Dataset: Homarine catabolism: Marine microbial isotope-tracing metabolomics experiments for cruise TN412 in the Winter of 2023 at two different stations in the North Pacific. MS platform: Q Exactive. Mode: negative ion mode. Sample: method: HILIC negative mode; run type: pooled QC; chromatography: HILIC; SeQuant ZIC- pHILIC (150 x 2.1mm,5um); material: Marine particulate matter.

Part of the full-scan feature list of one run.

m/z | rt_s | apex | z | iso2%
152.082 | 1283 | 6.1e4 | - | -
143.045 | 1283 | 5.7e4 | - | -
200.057 | 1284 | 1.2e5 | - | -
164.057 | 1284 | 8.9e4 | - | -
197.083 | 1284 | 6.0e4 | - | -
172.070 | 1284 | 5.2e4 | - | -
187.073 | 1284 | 5.2e4 | - | -
216.089 | 1285 | 1.8e5 | - | -
165.077 | 1285 | 1.5e5 | - | -
161.082 | 1285 | 1.5e5 | - | -
133.059 | 1285 | 1.5e5 | - | -
196.062 | 1285 | 1.1e5 | - | -
147.055 | 1285 | 1.1e5 | - | -
158.072 | 1285 | 1.1e5 | - | -
243.100 | 1285 | 1.0e5 | - | -
146.054 | 1285 | 9.9e4 | - | -
218.105 | 1285 | 6.1e4 | - | -
151.070 | 1285 | 5.7e4 | - | -
142.061 | 1285 | 4.9e4 | - | -
149.071 | 1285 | 4.9e4 | - | -
184.062 | 1286 | 1.6e5 | - | -
122.071 | 1286 | 8.3e4 | - | -
61.028 | 1286 | 7.4e4 | - | -
187.081 | 1286 | 4.6e4 | - | -
84.008 | 1286 | 1.6e5 | - | -
124.014 | 1286 | 8.9e4 | - | -
230.068 | 1286 | 7.3e4 | - | -
106.016 | 1286 | 5.9e4 | - | -
253.085 | 1286 | 5.8e4 | - | -
69.008 | 1287 | 4.4e5 | - | -
146.071 | 1287 | 2.9e5 | - | -
120.019 | 1287 | 2.6e5 | - | -
198.078 | 1287 | 2.0e5 | - | -
174.067 | 1287 | 1.8e5 | - | -
119.060 | 1287 | 1.6e5 | - | -
164.082 | 1287 | 1.6e5 | - | -
142.040 | 1287 | 1.5e5 | - | -
95.060 | 1287 | 1.3e5 | - | -
97.003 | 1287 | 1.2e5 | - | -
165.041 | 1287 | 1.1e5 | - | -
219.088 | 1287 | 8.4e4 | - | -
220.944 | 1287 | 6.6e4 | - | -
112.003 | 1287 | 6.5e4 | - | -
108.032 | 1287 | 6.5e4 | - | -
176.065 | 1287 | 6.3e4 | - | -
102.055 | 1287 | 6.0e4 | - | -
107.060 | 1287 | 5.6e4 | - | -
131.060 | 1287 | 5.1e4 | - | -
187.098 | 1287 | 5.0e4 | - | -
165.066 | 1287 | 4.9e4 | - | -
90.970 | 1288 | 5.1e5 | - | -
137.035 | 1288 | 4.2e5 | - | -
185.083 | 1288 | 1.5e5 | - | -
121.028 | 1288 | 8.0e4 | - | -
139.014 | 1288 | 5.6e4 | - | -
190.081 | 1288 | 4.9e4 | - | -
149.035 | 1289 | 1.3e5 | - | -
172.051 | 1289 | 1.1e5 | - | -
229.084 | 1289 | 7.9e4 | - | -
139.062 | 1289 | 6.7e4 | - | -
137.071 | 1289 | 6.7e4 | - | -
124.059 | 1289 | 5.7e4 | - | -
93.019 | 1289 | 5.6e4 | - | -
152.983 | 1289 | 4.7e4 | - | -
61.996 | 1290 | 4.5e5 | - | -
111.019 | 1290 | 3.9e5 | - | -
172.062 | 1290 | 2.9e5 | - | -
178.062 | 1290 | 2.3e5 | - | -
114.019 | 1290 | 2.0e5 | - | -
76.003 | 1290 | 1.9e5 | - | -
156.056 | 1290 | 1.7e5 | - | -
151.062 | 1290 | 1.4e5 | - | -
228.089 | 1290 | 1.4e5 | - | -
176.082 | 1290 | 1.2e5 | - | -
203.057 | 1290 | 1.0e5 | - | -
69.016 | 1290 | 1.0e5 | - | -
127.014 | 1290 | 1.0e5 | - | -
129.030 | 1290 | 9.7e4 | - | -
156.041 | 1290 | 9.5e4 | - | -
96.019 | 1290 | 8.6e4 | - | -
170.046 | 1290 | 7.9e4 | - | -
144.019 | 1290 | 6.9e4 | - | -
237.089 | 1290 | 6.5e4 | - | -
117.928 | 1290 | 6.3e4 | - | -
64.018 | 1290 | 6.1e4 | - | -
96.032 | 1290 | 6.1e4 | - | -
82.048 | 1290 | 5.8e4 | - | -
194.057 | 1291 | 6.1e4 | - | -
146.046 | 1292 | 6.3e4 | - | -
246.100 | 1292 | 5.6e4 | - | -
195.088 | 1292 | 5.2e4 | - | -
61.002 | 1293 | 1.8e5 | - | -
239.105 | 1293 | 7.4e4 | - | -
215.094 | 1293 | 6.9e4 | - | -
64.005 | 1293 | 5.6e4 | - | -
100.998 | 1293 | 5.6e4 | - | -
80.024 | 1293 | 5.5e4 | - | -
135.944 | 1294 | 5.1e5 | - | -
61.027 | 1294 | 8.5e4 | - | -
131.060 | 1294 | 5.2e4 | - | -
208.949 | 1294 | 4.5e4 | - | -
145.040 | 1295 | 5.9e4 | - | -
121.028 | 1297 | 7.7e4 | - | -
206.068 | 1297 | 6.8e4 | - | -
254.924 | 1297 | 5.8e4 | - | -
124.039 | 1297 | 4.6e4 | - | -
199.062 | 1298 | 1.1e5 | - | -
215.068 | 1299 | 6.2e4 | - | -
194.057 | 1299 | 5.9e4 | - | -
167.045 | 1299 | 4.8e4 | - | -
249.970 | 1299 | 4.9e4 | - | -
244.084 | 1300 | 7.0e4 | - | -
111.936 | 1300 | 6.4e4 | - | -
198.956 | 1300 | 4.8e4 | - | -
110.037 | 1301 | 5.2e4 | - | -
246.100 | 1301 | 4.6e4 | - | -
311.398 | 1302 | 5.8e4 | - | -
61.017 | 1303 | 2.2e5 | - | -
108.027 | 1303 | 5.2e4 | - | -
255.923 | 1304 | 6.0e4 | - | -
149.082 | 1304 | 5.6e4 | - | -
217.084 | 1304 | 4.9e4 | - | -
187.958 | 1306 | 6.3e4 | - | -
220.938 | 1306 | 5.8e4 | - | -
143.045 | 1306 | 4.7e4 | - | -
124.051 | 1307 | 4.5e5 | - | -
61.002 | 1307 | 1.2e5 | - | -
168.041 | 1307 | 1.0e5 | - | -
214.080 | 1308 | 1.4e5 | - | -
119.048 | 1308 | 7.5e4 | - | -
64.018 | 1308 | 7.4e4 | - | -
221.068 | 1308 | 5.9e4 | - | -
118.029 | 1308 | 5.4e4 | - | -
148.112 | 1308 | 4.7e4 | - | -
195.052 | 1308 | 4.6e4 | - | -
312.897 | 1309 | 6.1e4 | - | -
171.031 | 1309 | 5.6e4 | - | -
61.009 | 1309 | 5.3e4 | - | -
197.083 | 1310 | 4.7e4 | - | -
121.028 | 1312 | 1.1e5 | - | -
242.933 | 1312 | 5.8e4 | - | -
61.004 | 1314 | 4.6e4 | - | -
173.083 | 1315 | 2.4e5 | - | -
109.003 | 1315 | 7.2e4 | - | -
246.100 | 1315 | 6.9e4 | - | -
182.047 | 1315 | 6.8e4 | - | -
127.014 | 1315 | 6.4e4 | - | -
121.003 | 1315 | 5.1e4 | - | -
131.060 | 1315 | 4.7e4 | - | -
96.008 | 1315 | 2.9e5 | - | -
127.050 | 1315 | 2.2e5 | - | -
77.013 | 1315 | 6.0e4 | - | -
255.923 | 1315 | 5.8e4 | - | -
312.398 | 1315 | 5.6e4 | - | -
83.032 | 1315 | 5.6e4 | - | -
110.037 | 1315 | 4.6e4 | - | -
90.970 | 1316 | 4.9e5 | - | -
124.059 | 1316 | 5.5e4 | - | -
93.019 | 1316 | 5.1e4 | - | -
108.027 | 1316 | 5.1e4 | - | -
194.057 | 1316 | 4.9e4 | - | -
269.116 | 1316 | 4.9e4 | - | -
124.014 | 1317 | 7.3e4 | - | -
125.071 | 1317 | 6.9e4 | - | -
137.035 | 1318 | 3.6e5 | - | -
61.115 | 1318 | 1.6e5 | - | -
207.088 | 1318 | 9.2e4 | - | -
64.005 | 1318 | 8.1e4 | - | -
176.065 | 1318 | 7.5e4 | - | -
267.100 | 1318 | 6.5e4 | - | -
122.054 | 1318 | 6.4e4 | - | -
201.089 | 1318 | 6.2e4 | - | -
230.068 | 1318 | 6.0e4 | - | -
157.011 | 1318 | 5.9e4 | - | -
146.046 | 1318 | 5.6e4 | - | -
209.067 | 1318 | 5.3e4 | - | -
119.043 | 1318 | 5.1e4 | - | -
224.094 | 1318 | 4.8e4 | - | -
220.938 | 1318 | 4.8e4 | - | -
215.069 | 1318 | 4.7e4 | - | -
83.993 | 1318 | 4.6e4 | - | -
190.081 | 1318 | 4.6e4 | - | -
61.017 | 1319 | 2.5e5 | - | -
190.062 | 1319 | 1.1e5 | - | -
103.029 | 1319 | 5.4e4 | - | -
134.054 | 1319 | 5.1e4 | - | -
138.030 | 1320 | 2.4e5 | - | -
137.940 | 1320 | 2.0e5 | - | -
102.019 | 1320 | 6.7e4 | - | -
188.094 | 1320 | 6.3e4 | - | -
143.045 | 1320 | 4.7e4 | - | -
167.045 | 1321 | 6.7e4 | - | -
122.043 | 1321 | 5.4e4 | - | -
106.016 | 1321 | 5.0e4 | - | -
239.105 | 1321 | 4.8e4 | - | -
63.999 | 1323 | 6.6e4 | - | -
188.066 | 1324 | 4.6e4 | - | -
137.035 | 1328 | 2.5e5 | - | -
83.032 | 1328 | 4.7e4 | - | -
90.970 | 1329 | 4.9e5 | - | -
